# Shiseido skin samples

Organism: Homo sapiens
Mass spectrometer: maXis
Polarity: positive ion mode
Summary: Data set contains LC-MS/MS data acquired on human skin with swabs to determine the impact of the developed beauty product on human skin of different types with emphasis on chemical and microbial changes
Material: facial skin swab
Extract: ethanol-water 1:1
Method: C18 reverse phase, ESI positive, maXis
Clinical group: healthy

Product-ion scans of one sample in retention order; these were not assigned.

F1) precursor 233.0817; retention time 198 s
[224.0972,0.446]|[207.0569,1.000]|[206.9538,0.468]|[205.0276,0.280]|
[198.9215,0.742]|[191.0430,0.188]|[188.0710,0.285]|[163.0328,0.521]|
[119.0015,0.344]|[84.9543,0.398]

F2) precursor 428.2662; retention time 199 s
[327.2037,0.106]|[283.1773,0.109]|[221.1407,0.124]|[199.1262,0.129]|
[177.1127,0.604]|[155.1004,0.146]|[134.0904,0.082]|[133.0875,1.000]|
[107.0704,0.068]|[89.0602,0.677]

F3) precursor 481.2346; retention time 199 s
[459.2303,0.172]|[458.7262,0.337]|[458.2279,1.000]|[447.2385,0.117]|
[436.2134,0.124]|[277.0973,0.132]|[251.0819,0.165]|[233.0712,0.138]|
[207.0545,0.212]|[189.0434,0.107]

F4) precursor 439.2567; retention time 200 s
[283.2505,0.111]|[276.2271,0.107]|[265.2346,0.137]|[221.1981,0.220]|
[210.1737,0.125]|[188.1506,0.202]|[177.1609,0.442]|[166.1360,0.128]|
[133.1215,1.000]|[89.0846,0.599]

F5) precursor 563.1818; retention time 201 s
[483.3355,0.111]|[482.3379,0.195]|[481.3336,1.000]|[439.2733,0.183]|
[401.3646,0.162]|[400.3360,0.124]|[399.3359,0.230]|[252.2157,0.118]|
[247.1764,0.120]|[161.1403,0.306]

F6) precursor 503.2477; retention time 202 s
[481.3729,0.110]|[480.8669,0.408]|[480.3658,1.000]|[472.3841,0.106]|
[469.8767,0.117]|[469.3720,0.215]|[277.1696,0.140]|[251.1478,0.146]|
[233.1326,0.228]|[207.1094,0.111]

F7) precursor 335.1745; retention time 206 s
[335.1706,0.671]|[333.0611,1.000]|[277.0968,0.081]|[259.0851,0.049]|
[251.0788,0.076]|[233.0706,0.048]|[218.0963,0.077]|[207.0549,0.060]|
[196.0866,0.088]|[177.1186,0.044]

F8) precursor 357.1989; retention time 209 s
[233.0709,0.562]|[219.1068,0.253]|[196.0858,0.611]|[189.0456,0.295]|
[177.1115,0.378]|[174.0746,0.511]|[152.0593,0.363]|[137.0607,0.356]|
[133.0840,0.408]|[89.0595,1.000]

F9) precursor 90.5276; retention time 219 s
[88.0242,1.000]

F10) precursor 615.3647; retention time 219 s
[613.3677,0.192]|[433.8011,0.156]|[320.1861,0.181]|[283.1759,0.155]|
[276.1506,0.186]|[221.1373,0.312]|[177.1140,0.409]|[175.0960,0.246]|
[133.0884,1.000]|[89.0589,0.368]

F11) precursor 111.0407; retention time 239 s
[109.0401,0.213]|[105.0124,0.162]|[100.0386,0.366]|[97.0298,0.787]|
[96.0106,0.296]|[88.0232,1.000]|[79.0188,0.270]

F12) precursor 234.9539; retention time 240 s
[234.9506,1.000]|[216.9470,0.217]|[203.9625,0.137]|[202.9502,0.271]|
[198.9311,0.148]|[190.9815,0.107]|[182.0812,0.202]|[150.9688,0.164]|
[117.9947,0.173]

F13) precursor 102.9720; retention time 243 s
[102.9694,0.467]|[88.0250,0.415]|[84.9615,1.000]

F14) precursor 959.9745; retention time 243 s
[959.9655,1.000]|[883.1668,0.141]|[882.6575,0.167]|[618.6378,0.130]|
[601.3527,0.148]|[590.0603,0.136]|[491.3113,0.131]|[423.6572,0.124]|
[418.1723,0.131]|[331.1203,0.201]

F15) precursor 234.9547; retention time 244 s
[234.9522,1.000]|[228.9684,0.210]|[225.0656,0.222]|[207.1303,0.246]|
[202.1007,0.192]|[200.9428,0.449]|[198.9285,0.286]|[191.9444,0.239]|
[191.0187,0.284]|[157.9338,0.184]

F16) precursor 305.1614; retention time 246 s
[305.1596,1.000]|[300.9182,0.043]|[297.8929,0.055]|[286.9279,0.046]|
[268.9108,0.093]|[260.9107,0.133]|[212.0838,0.056]|[211.0615,0.056]|
[199.1676,0.056]|[189.0434,0.052]

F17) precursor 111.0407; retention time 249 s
[97.0311,1.000]|[88.0240,0.674]|[82.0328,0.442]|[79.0190,0.512]

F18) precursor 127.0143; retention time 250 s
[110.0034,0.400]|[108.9938,0.373]|[108.9825,0.324]|[99.0034,0.227]|
[90.9479,0.427]|[89.9638,0.342]|[84.9593,1.000]

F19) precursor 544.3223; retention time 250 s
[544.3163,1.000]|[542.3113,0.052]|[541.8381,0.112]|[541.8087,0.098]|
[541.3038,0.092]|[277.0950,0.050]|[233.0690,0.127]|[231.0501,0.044]|
[177.1098,0.049]|[133.0880,0.040]

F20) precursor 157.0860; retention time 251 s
[157.0867,1.000]|[145.9883,0.245]|[142.9852,0.412]|[134.9425,0.224]|
[134.0131,0.103]|[125.9745,0.129]|[120.9813,0.167]|[115.9680,0.182]

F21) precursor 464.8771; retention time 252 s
[446.8551,1.000]|[428.8513,0.469]|[410.8394,0.386]|[386.8937,0.442]|
[374.8186,0.632]|[368.8843,0.368]|[350.8727,0.365]|[291.8842,0.359]|
[233.0719,0.439]|[189.0457,0.522]

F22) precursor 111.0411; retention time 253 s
[100.0325,0.892]|[92.0144,0.308]|[88.0239,0.669]|[79.0177,1.000]

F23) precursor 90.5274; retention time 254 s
[88.5248,0.064]|[88.0227,1.000]|[82.7986,0.115]|[79.0179,0.370]

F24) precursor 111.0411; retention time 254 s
[111.0390,0.242]|[88.0257,1.000]|[79.0513,0.324]

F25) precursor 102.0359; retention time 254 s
[97.0265,0.064]|[88.0251,0.698]|[84.9616,1.000]|[79.0229,0.221]

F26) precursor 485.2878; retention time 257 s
[485.2845,1.000]|[483.3087,0.098]|[483.2740,0.087]|[482.7729,0.140]|
[482.2785,0.110]|[301.8981,0.097]|[177.1140,0.091]|[133.0859,0.122]|
[103.0760,0.314]|[89.0613,0.086]

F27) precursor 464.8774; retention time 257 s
[464.8717,0.719]|[446.8593,1.000]|[444.1734,0.221]|[430.8471,0.277]|
[374.8204,0.375]|[368.8846,0.310]|[350.8708,0.401]|[314.8560,0.330]|
[304.9990,0.225]|[177.1111,0.330]

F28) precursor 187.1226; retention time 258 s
[187.1237,1.000]|[170.9627,0.492]|[158.0213,0.201]|[152.9536,0.365]

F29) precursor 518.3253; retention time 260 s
[513.6765,0.358]|[507.4983,0.917]|[498.4924,0.554]|[161.1167,0.842]|
[158.0912,0.418]|[147.1055,0.516]|[133.0861,0.959]|[117.0907,0.915]|
[103.0746,1.000]|[89.0586,0.636]

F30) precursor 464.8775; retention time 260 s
[464.8778,0.610]|[446.8597,1.000]|[428.8557,0.431]|[392.8289,0.318]|
[391.1820,0.393]|[374.8303,0.325]|[368.8741,0.393]|[350.8741,0.349]|
[174.0733,0.268]|[158.0829,0.284]
